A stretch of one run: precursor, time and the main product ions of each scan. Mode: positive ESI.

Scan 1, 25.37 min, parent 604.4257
85.9988 11
90.9774 26
129.9881 23
226.9529 41
265.9645 60
604.4258 999

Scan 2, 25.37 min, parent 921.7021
226.9543 9
921.7044 999

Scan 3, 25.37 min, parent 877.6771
90.9773 22
129.9879 17
226.9535 51
265.9634 34
362.9301 26
401.9392 16
430.9192 22
469.9276 19
877.6767 999

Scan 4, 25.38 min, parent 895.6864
226.9547 41
265.9634 46
895.6870 999

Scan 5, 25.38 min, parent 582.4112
582.4135 999

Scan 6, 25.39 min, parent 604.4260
90.9772 12
129.9884 10
226.9534 29
265.9637 40
604.4259 999

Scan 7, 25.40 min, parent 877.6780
90.9778 26
129.9883 23
158.9653 11
226.9527 39
265.9642 22
362.9279 29
401.9390 14
430.9167 17
877.6768 999

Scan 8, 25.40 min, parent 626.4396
591.4182 14
591.9157 16
626.4388 999

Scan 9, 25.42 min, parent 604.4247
85.9985 6
90.9773 17
129.9876 12
226.9526 29
265.9637 56
309.2797 9
401.9417 8
604.4252 999

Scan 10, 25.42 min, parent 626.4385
309.2793 7
626.4386 999

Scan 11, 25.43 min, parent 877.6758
90.9767 40
129.9882 11
226.9525 46
265.9635 20
362.9282 27
401.9386 13
430.9170 16
469.9278 11
877.6763 999

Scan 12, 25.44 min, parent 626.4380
309.2800 10
626.4386 999

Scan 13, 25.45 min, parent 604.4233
90.9772 16
129.9881 11
226.9522 34
265.9640 56
309.2815 7
604.4251 999

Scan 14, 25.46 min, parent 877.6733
90.9770 27
129.9880 23
226.9527 60
265.9627 36
362.9291 16
401.9381 26
469.9265 23
877.6765 999

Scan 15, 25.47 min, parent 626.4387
309.2805 13
310.2823 5
626.4380 999

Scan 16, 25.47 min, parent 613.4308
270.9796 16
613.4308 999

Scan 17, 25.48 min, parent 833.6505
90.9776 40
226.9530 68
626.9413 42
833.6494 999

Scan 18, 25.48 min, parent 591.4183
589.4304 148
591.4175 999

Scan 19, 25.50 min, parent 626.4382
309.2811 21
626.4385 999

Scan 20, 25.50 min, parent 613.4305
613.4305 999

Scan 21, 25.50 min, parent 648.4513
226.9536 18
309.2801 25
613.4288 54
613.9326 40
648.4520 999

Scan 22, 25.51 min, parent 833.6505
226.9524 46
626.9416 38
833.6493 999

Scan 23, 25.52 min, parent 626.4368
309.2802 16
626.4382 999

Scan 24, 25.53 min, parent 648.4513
309.2792 19
310.2827 6
613.4312 18
613.9317 14
648.4515 999

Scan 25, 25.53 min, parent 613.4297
283.2632 10
613.4301 999

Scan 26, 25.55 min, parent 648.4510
309.2804 30
310.2838 7
613.4313 8
613.9343 5
648.4514 999

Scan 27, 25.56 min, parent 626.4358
309.2807 11
626.4387 999

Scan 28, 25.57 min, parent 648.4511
309.2803 34
310.2830 10
648.4514 999

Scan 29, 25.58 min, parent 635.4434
90.9771 140
158.9654 24
226.9521 245
294.9384 24
362.9275 49
430.9154 14
633.4567 75
635.4437 999

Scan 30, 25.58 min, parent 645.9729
67.0543 39
81.0704 32
97.1018 36
129.9876 43
226.9521 31
265.2547 79
265.9636 68
271.1519 36
309.2799 999
310.2834 232
613.4306 65
613.9344 35

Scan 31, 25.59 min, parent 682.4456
613.4299 64
613.9326 29
648.4514 999
648.9529 610
649.4541 271
649.9562 79

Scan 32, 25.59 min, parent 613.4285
270.9788 22
613.4301 999

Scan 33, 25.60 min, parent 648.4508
309.2803 37
310.2843 11
648.4514 999

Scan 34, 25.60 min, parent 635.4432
90.9772 45
158.9648 15
226.9527 145
283.2634 13
294.9405 13
309.2791 16
362.9274 25
430.9151 9
633.4554 33
635.4429 999

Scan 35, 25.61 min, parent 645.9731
67.0542 35
69.0703 43
79.0546 33
81.0699 32
83.0858 45
95.0857 31
226.9535 37
265.2535 62
265.9639 41
271.1531 28
309.2803 999
310.2833 186
311.2863 36
613.4322 49

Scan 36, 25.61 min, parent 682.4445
613.4301 22
648.4509 999
648.9532 795
649.4543 303
649.9561 114
650.4575 23

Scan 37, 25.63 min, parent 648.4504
309.2804 37
310.2841 8
648.4515 999

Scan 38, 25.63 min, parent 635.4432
90.9772 52
158.9652 12
226.9527 102
283.2649 18
294.9412 12
309.2816 16
362.9281 18
430.9160 7
633.4556 25
635.4434 999

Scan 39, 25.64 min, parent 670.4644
90.9771 18
129.9874 15
226.9524 24
265.9638 37
309.2803 21
635.4443 105
635.9457 72
636.4462 37
636.9507 13
670.4648 999

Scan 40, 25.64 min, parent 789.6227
648.4510 36
648.9519 33
789.6234 999

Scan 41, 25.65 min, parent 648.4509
309.2807 39
310.2830 11
648.4522 999

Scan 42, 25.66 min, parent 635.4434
90.9770 34
158.9650 8
226.9526 95
283.2642 15
294.9397 8
309.2806 17
362.9293 19
430.9174 7
633.4559 28
635.4437 999

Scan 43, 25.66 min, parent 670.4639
90.9769 10
226.9532 14
265.9634 22
309.2799 34
310.2831 8
635.4437 39
635.9457 34
636.4466 15
670.4648 999

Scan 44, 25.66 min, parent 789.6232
226.9526 25
648.4489 26
789.6227 999

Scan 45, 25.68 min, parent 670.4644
226.9535 11
265.9641 12
309.2808 46
310.2843 15
635.4433 19
635.9460 14
670.4644 999

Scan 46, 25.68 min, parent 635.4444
90.9771 52
158.9651 8
226.9529 118
283.2649 21
309.2808 12
362.9284 27
633.4568 34
635.4433 999

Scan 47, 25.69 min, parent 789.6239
226.9531 29
789.6237 999

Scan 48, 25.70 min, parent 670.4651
226.9530 6
265.9631 9
309.2805 57
310.2846 15
635.4437 7
670.4648 999

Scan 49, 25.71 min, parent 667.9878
69.0702 44
81.0705 47
83.0855 47
95.0860 53
97.1021 37
265.2538 30
309.2801 999
310.2834 225
311.2915 28
635.4439 86
635.9436 73
639.4440 32

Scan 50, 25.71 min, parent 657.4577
283.2641 27
309.2800 27
626.4400 22
657.4565 999

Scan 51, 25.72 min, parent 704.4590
90.9769 136
158.9651 28
226.9526 211
294.9391 47
362.9276 140
430.9145 58
635.4441 47
635.9465 30
648.4529 40
670.4645 999
670.9660 698
671.4686 327
671.9687 109

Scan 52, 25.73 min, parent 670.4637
226.9530 6
265.9629 5
309.2809 51
310.2838 17
670.4651 999

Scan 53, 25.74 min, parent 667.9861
69.0700 44
81.0700 42
83.0854 37
93.0706 26
95.0862 46
97.1018 33
265.2546 39
271.1521 27
309.2806 999
310.2841 177
311.2917 39
635.4418 22
635.9431 27
667.9842 21

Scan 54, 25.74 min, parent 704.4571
90.9769 107
158.9641 20
226.9526 163
362.9285 93
430.9149 41
635.9459 20
670.4647 999
670.9660 769
671.4668 360
671.9694 104
672.4715 27

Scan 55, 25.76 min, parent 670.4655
265.9633 6
309.2808 62
310.2845 18
670.4653 999

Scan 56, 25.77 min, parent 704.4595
90.9772 115
226.9525 148
294.9400 30
362.9276 76
430.9176 54
670.4641 999
670.9653 749
671.4673 362
671.9681 114
672.4722 22

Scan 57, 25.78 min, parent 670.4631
265.9632 9
309.2804 54
310.2830 16
670.4646 999

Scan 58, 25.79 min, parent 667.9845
67.0545 27
69.0702 32
81.0701 37
93.0703 23
95.0865 46
97.1016 29
226.9522 25
265.2541 49
271.1514 23
283.2654 28
309.2802 999
310.2839 239
311.2916 37
667.9863 35

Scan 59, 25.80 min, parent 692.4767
226.9528 21
309.2801 51
657.4556 123
657.9581 111
658.4623 50
692.4786 999

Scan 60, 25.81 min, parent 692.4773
309.2803 54
657.4569 79
657.9568 67
658.4614 31
692.4780 999

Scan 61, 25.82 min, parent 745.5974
226.9531 55
270.9792 54
745.5964 999

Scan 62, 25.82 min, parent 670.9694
226.9522 12
265.9636 16
309.2802 23
310.2834 11
670.9659 999

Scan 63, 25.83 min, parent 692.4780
226.9536 8
309.2805 46
310.2845 9
657.4581 37
657.9575 26
658.4592 7
692.4781 999

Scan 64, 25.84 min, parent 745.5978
226.9529 51
270.9800 41
692.4767 50
745.5983 999

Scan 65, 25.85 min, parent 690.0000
69.0701 44
81.0702 48
226.9516 42
309.2802 999
310.2831 181
657.4571 192
657.9568 157
658.4618 68
690.0010 45

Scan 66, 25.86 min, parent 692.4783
309.2805 55
310.2841 18
657.4549 9
657.9584 9
692.4780 999

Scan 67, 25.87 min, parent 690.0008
67.0548 40
69.0702 44
81.0709 39
93.0707 33
95.0856 37
226.9530 33
265.2543 48
309.2803 999
310.2830 217
657.4565 84
657.9594 69
690.0009 54

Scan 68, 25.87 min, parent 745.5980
226.9524 25
270.9781 33
692.4771 59
692.9783 32
745.5965 999

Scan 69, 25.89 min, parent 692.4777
309.2807 65
310.2839 19
657.4557 5
692.4778 999

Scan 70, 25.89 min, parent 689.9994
67.0542 30
69.0699 58
81.0707 39
83.0861 38
93.0705 29
95.0854 40
97.1009 25
265.2526 29
309.2802 999
310.2835 232
311.2859 31
657.4557 36
657.9582 38
690.0002 54

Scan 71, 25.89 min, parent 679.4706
135.0042 15
226.9523 18
270.9787 26
283.2629 25
309.2807 22
677.4837 35
679.4702 999

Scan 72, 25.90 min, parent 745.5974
270.9784 32
692.4783 57
692.9775 51
693.4802 33
745.5966 999

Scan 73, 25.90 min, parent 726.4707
226.9511 26
692.4778 999
692.9794 855
693.4809 418
693.9807 119
694.4811 43

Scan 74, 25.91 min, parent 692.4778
309.2807 69
310.2841 21
692.4780 999

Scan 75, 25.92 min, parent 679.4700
135.0033 10
270.9798 9
283.2661 21
309.2805 21
648.4510 10
677.4848 31
679.4706 999

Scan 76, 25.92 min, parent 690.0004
67.0544 28
69.0701 26
81.0702 37
83.0861 29
93.0709 23
95.0858 37
97.1025 24
109.1014 22
265.2542 55
271.1536 22
309.2805 999
310.2843 193
311.2885 27
690.0024 40

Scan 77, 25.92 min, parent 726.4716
692.4787 999
692.9807 775
693.4814 343
693.9808 122
694.4857 24

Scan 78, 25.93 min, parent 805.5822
226.9525 55
805.5820 999

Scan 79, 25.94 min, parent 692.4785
309.2805 80
310.2841 20
692.4781 999

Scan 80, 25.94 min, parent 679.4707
270.9795 8
283.2658 24
309.2806 32
677.4838 27
679.4706 999

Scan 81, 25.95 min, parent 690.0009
67.0542 32
69.0703 30
81.0700 31
83.0862 23
95.0860 32
226.9534 26
265.2535 36
309.2804 999
310.2840 268
311.2857 36
690.0007 40

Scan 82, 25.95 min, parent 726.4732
692.4780 999
692.9794 694
693.4816 319
693.9830 93
694.4817 34

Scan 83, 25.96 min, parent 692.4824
309.2809 66
310.2839 19
692.4782 999

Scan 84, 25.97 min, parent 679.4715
270.9786 14
283.2645 22
284.2693 8
309.2791 16
677.4830 20
679.4705 999

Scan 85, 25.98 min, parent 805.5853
226.9538 43
805.5833 999

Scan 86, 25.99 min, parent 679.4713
270.9794 12
283.2658 21
309.2806 23
677.4862 23
679.4708 999

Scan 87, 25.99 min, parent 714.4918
265.9639 28
309.2807 50
679.4712 110
679.9719 93
680.4749 37
714.4921 999

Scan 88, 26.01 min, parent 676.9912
135.0039 280
226.9519 293
270.9788 436
283.2653 999
309.2807 822
310.2853 281

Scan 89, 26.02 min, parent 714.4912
226.9533 9
265.9652 13
309.2797 50
310.2851 16
679.4716 50
679.9717 30
680.4732 18
714.4916 999

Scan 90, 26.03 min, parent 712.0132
265.9633 149
309.2806 999
310.2849 205
679.4714 206
679.9728 189
680.4742 99
712.0142 84

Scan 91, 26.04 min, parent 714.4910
129.9886 5
265.9634 8
304.9762 6
309.2803 55
310.2837 17
679.4706 13
679.9730 9
680.4749 5
714.4916 999

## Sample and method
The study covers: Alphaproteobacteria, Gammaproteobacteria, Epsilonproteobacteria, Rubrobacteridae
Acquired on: maXis
Run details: material: bacterial cells; method: C18 reversed phase, positive ESI, maXis QToF; extract: acetone extract of biomass
Data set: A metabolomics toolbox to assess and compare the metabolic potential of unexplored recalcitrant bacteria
